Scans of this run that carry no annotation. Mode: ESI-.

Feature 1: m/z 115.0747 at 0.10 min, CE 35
71.0122	100
115.0748	65
71.0488	21
68.9943	10

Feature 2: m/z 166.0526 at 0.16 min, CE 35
166.0526	100
79.9557	35
68.9941	5
80.9635	3
122.9658	1

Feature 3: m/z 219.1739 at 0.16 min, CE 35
219.1740	100
219.2581	1
219.2110	1
219.1156	1
219.0779	1

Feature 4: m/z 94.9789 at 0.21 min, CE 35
76.9684	100
94.9789	78

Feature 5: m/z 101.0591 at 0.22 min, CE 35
56.9943	100
101.0591	97
60.9915	59
61.9868	12
73.0277	4
99.0411	4

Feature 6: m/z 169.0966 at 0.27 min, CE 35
169.0966	100
71.0121	10
125.0955	8
162.9043	4
82.0282	4

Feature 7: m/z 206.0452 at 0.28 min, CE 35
166.0526	100
79.9555	7

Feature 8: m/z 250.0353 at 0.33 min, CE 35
166.0526	100
79.9557	3

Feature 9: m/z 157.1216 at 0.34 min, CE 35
157.1219	100
90.9696	14
113.0590	11
74.9922	6
54.9404	3
138.9094	3

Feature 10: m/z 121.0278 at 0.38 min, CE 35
121.0278	100
93.0329	25
91.2443	6
103.3396	6
85.2639	6
64.2693	6
56.8560	5

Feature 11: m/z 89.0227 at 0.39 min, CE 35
89.0228	100
73.0099	8
56.7355	4
71.7337	4
79.1681	4

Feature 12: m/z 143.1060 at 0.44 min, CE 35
143.1059	100
99.0439	10
117.1360	7
99.0797	5
129.8309	5
116.8915	5
87.8852	5
78.9985	5

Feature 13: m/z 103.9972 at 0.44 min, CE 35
60.0076	100
103.9971	7
82.8686	4
56.9271	3

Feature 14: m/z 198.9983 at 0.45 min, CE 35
128.9951	100
68.9941	27
58.9923	22
146.9858	14
180.9420	3
130.9910	3

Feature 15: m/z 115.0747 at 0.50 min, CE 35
71.0122	100
115.0747	63
71.0486	13
68.9942	11
84.8932	5

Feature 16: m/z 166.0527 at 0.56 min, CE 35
166.0525	100
79.9557	38
68.9941	5
80.9636	4
122.9658	2

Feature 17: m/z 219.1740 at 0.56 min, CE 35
219.1741	100
219.0847	1
219.2097	1
219.2508	1

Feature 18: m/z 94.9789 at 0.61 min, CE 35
76.9684	100
94.9789	77

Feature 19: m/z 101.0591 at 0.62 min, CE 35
56.9943	100
101.0591	92
60.9916	51
61.9868	10
99.0410	5
73.0278	4

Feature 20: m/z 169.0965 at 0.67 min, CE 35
169.0965	100
71.0121	9
125.0956	6
138.0284	3
58.9339	2

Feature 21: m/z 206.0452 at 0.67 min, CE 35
166.0527	100
79.9557	7

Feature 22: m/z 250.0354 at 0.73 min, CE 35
166.0527	100

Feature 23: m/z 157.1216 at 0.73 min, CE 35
157.1218	100
90.9697	12
113.0591	11
95.0482	3
74.9922	3
105.0966	3
57.0136	2

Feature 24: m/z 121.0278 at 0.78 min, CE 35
121.0276	100
93.0331	25
81.0511	6
85.0451	6
88.8902	6

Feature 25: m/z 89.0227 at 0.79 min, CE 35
89.0228	100
73.0099	7
71.0122	5

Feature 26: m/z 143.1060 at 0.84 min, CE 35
143.1061	100
99.0434	19
78.9981	6
121.0666	5
59.9930	5
100.0759	5

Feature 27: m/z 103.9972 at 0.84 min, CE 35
60.0075	100
79.3543	3
62.4501	3
56.2315	3
68.6048	3
59.0122	3
70.3590	3
53.9073	3

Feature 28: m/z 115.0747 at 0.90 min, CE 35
71.0122	100
115.0746	82
68.9942	16
71.0487	15
74.0231	6
98.0225	6

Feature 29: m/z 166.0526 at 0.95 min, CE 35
166.0526	100
79.9557	38
68.9941	5
80.9635	3
122.9655	1

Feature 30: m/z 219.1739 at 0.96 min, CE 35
219.1740	100
219.2625	1
219.2106	1
219.2153	1
219.1157	1
219.0964	1

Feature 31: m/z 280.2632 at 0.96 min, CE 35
280.2622	100
58.0282	85
214.9112	22
172.0353	22

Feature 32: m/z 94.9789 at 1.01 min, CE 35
76.9684	100
94.9789	77

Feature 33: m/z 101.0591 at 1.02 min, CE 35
56.9943	100
101.0590	94
60.9915	53
61.9867	8
99.0410	5
73.0277	3

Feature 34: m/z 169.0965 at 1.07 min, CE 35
169.0964	100
71.0121	8
125.0953	7
125.1059	4
131.9400	3
92.0005	3
141.0232	3
159.8768	2

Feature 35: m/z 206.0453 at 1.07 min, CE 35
166.0526	100
79.9556	6

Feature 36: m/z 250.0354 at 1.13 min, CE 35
166.0526	100
79.9558	4

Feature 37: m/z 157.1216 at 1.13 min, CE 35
157.1217	100
90.9696	13
113.0591	11
74.9920	7
140.8817	2
102.0896	2
51.0695	2

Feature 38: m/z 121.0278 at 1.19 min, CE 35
121.0277	100
93.0330	39
94.9918	9
108.9341	6
54.0437	5
52.0047	5

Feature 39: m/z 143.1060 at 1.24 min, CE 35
143.1059	100
99.0435	13
76.9896	10
78.9983	7
99.0802	5
73.0278	5
125.0600	4
52.0736	3

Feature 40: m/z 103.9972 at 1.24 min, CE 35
60.0075	100
59.0123	5
72.4975	4
83.6631	4
68.4502	4
67.6041	4
56.5102	3
69.6229	3

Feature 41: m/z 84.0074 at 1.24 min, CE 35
52.8169	100

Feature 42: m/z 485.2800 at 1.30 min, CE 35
485.2799	100
53.9213	5
53.9184	1

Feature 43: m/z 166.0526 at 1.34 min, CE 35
166.0526	100
79.9557	38
68.9942	6
80.9635	3

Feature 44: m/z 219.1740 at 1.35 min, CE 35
219.1740	100
219.2580	1
219.2176	1
219.0775	1
219.1967	1
219.1174	1
219.2119	1

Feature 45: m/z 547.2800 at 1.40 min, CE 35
485.2799	100
53.9213	5

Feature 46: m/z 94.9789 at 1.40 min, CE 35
76.9683	100
94.9789	76

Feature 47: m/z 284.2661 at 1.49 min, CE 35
284.2663	100
284.2132	1
284.3333	1
284.1562	1

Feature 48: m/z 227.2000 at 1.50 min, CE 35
227.2002	100
227.2368	1
227.1145	1
227.1529	1

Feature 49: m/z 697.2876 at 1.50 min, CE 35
60.9915	100
297.1245	4

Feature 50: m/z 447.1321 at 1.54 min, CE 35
447.1319	100
78.9574	5
148.9992	3
179.0096	1
417.1219	1
158.9237	1
347.0813	1

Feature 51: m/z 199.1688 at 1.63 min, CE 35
199.1687	100
128.9951	7
68.9941	2
58.9923	2
146.9860	1

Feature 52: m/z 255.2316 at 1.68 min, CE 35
255.2315	100
255.1316	1
255.2855	1

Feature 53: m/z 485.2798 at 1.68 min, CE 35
485.2800	100
53.9213	5
53.9184	1
469.2521	1

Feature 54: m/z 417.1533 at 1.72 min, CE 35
135.0433	100
91.0536	4

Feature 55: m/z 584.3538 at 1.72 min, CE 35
283.2627	100
152.9941	69
78.9573	39
124.9991	25
180.0175	11
96.9678	6
437.2643	6
111.9550	5
163.0147	4
179.0097	4
110.9836	3
492.3059	3

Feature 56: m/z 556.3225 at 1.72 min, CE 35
255.2314	100
152.9940	70
78.9573	36
124.9991	23
180.0175	11
409.2338	7
96.9678	6
111.9549	5
179.0097	5
163.0147	5
464.2752	4
110.9835	3

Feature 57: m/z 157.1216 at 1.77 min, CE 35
157.1217	100
157.1425	2
157.0690	1
157.0950	1
157.1683	1
157.1813	1
157.0863	1

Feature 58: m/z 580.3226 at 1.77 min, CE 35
279.2315	100
152.9941	86
78.9574	34
124.9991	17
96.9679	6
180.0175	6
179.0099	4
433.2330	4
111.9551	4
171.0046	4
221.1534	4
293.2477	3
181.0253	3

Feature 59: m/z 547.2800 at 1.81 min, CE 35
485.2798	100
53.9213	5

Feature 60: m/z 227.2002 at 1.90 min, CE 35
227.2003	100
209.1643	3

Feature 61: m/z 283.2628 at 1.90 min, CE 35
283.2628	100
283.2103	1
283.1283	1
283.3299	1

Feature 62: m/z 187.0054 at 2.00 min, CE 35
107.0485	100
187.0054	56
79.9557	28
80.9635	7
59.0123	3

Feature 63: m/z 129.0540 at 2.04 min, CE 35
129.0539	100
68.9941	46
58.9922	35
79.9206	8
88.9046	7
99.9488	7

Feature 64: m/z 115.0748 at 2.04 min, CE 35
115.0748	100
71.0124	3
68.9942	2
61.9767	1
52.9010	1

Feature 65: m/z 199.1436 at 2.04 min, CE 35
181.1330	100
119.0486	23
182.1365	4

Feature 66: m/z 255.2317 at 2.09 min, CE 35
255.2314	100
255.1206	1

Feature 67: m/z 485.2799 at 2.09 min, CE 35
485.2801	100
53.9213	5
53.9184	1
469.2466	1

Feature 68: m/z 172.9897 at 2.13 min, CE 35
93.0329	100
172.9897	60
79.9557	14

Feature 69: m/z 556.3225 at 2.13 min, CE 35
255.2316	100
152.9942	69
78.9574	36
124.9992	23
180.0177	10
409.2340	7
96.9679	5
179.0100	5
163.0150	4
111.9550	4
464.2766	3
435.2496	3

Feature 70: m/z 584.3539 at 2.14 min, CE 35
283.2629	100
152.9941	71
78.9574	40
124.9992	26
180.0176	9
96.9679	6
437.2648	6
111.9550	5
179.0099	4
163.0148	4
110.9836	4
492.3069	4
463.2814	3

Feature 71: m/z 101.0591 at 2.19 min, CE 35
101.0591	100
56.9942	11
60.9916	7
86.0822	1
73.0280	1

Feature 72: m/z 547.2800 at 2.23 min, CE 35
485.2800	100
53.9213	5

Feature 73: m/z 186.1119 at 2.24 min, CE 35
125.0954	100
186.1118	74
107.0485	40
79.9557	13
142.1219	8
97.0642	6
168.1210	4
168.1017	3
126.0988	3

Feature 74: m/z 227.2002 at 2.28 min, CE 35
227.2003	100
209.1646	2

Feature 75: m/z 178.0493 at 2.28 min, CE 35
148.9993	100
134.0594	34
78.9574	18
178.0493	15

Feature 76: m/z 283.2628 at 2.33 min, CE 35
283.2628	100
135.0434	1

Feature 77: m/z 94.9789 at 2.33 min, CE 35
76.9684	100
94.9789	78

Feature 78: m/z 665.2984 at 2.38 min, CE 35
485.2801	100
53.9213	5

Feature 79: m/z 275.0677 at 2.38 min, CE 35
62.9626	100
93.0329	72
151.0149	54
275.0675	33
80.9730	19
181.0255	13

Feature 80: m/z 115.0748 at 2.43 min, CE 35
115.0748	100
71.0122	16
68.9940	3
58.0282	3
71.0487	2

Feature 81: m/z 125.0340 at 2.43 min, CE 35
125.0339	100
83.9896	3
94.8742	3

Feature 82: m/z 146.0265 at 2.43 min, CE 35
87.0435	100
87.0069	63
120.0441	50
75.0071	32
71.0123	30

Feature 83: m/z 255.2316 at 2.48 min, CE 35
255.2315	100
255.1163	1
255.2886	1
255.1598	1

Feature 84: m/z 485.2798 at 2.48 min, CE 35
485.2799	100
53.9214	5
53.9185	1
469.2483	1

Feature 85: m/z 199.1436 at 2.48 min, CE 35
181.1329	100
119.0485	12
128.9952	6
182.1365	3

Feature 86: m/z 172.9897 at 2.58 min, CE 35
93.0329	100
172.9897	63
79.9557	14
94.0362	3

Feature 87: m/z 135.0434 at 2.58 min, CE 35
135.0434	100
91.0536	33
109.9400	4
108.0201	4
107.0489	2
93.0325	2
67.9981	1

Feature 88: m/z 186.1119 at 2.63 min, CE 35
125.0954	100
186.1119	76
142.1219	7
97.0643	6
107.0484	4
168.1012	3
126.0988	3

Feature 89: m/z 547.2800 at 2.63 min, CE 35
485.2800	100
53.9213	5

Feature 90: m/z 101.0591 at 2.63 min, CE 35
101.0591	100
56.9943	20
60.9915	13
99.0407	1
73.0278	1
79.0686	1

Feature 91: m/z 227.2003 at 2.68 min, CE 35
227.2002	100
209.1643	1

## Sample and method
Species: Mus musculus
Instrument: Thermo Q Exactive Orbitrap
Material: maternal serum
Genotype: Akita diabetic dam
Health: diabetic pregnancy (hyperglycemic)
Treatment: 13C-glucose infusion of dam for 3 hours
Time: embryonic day 12
Title: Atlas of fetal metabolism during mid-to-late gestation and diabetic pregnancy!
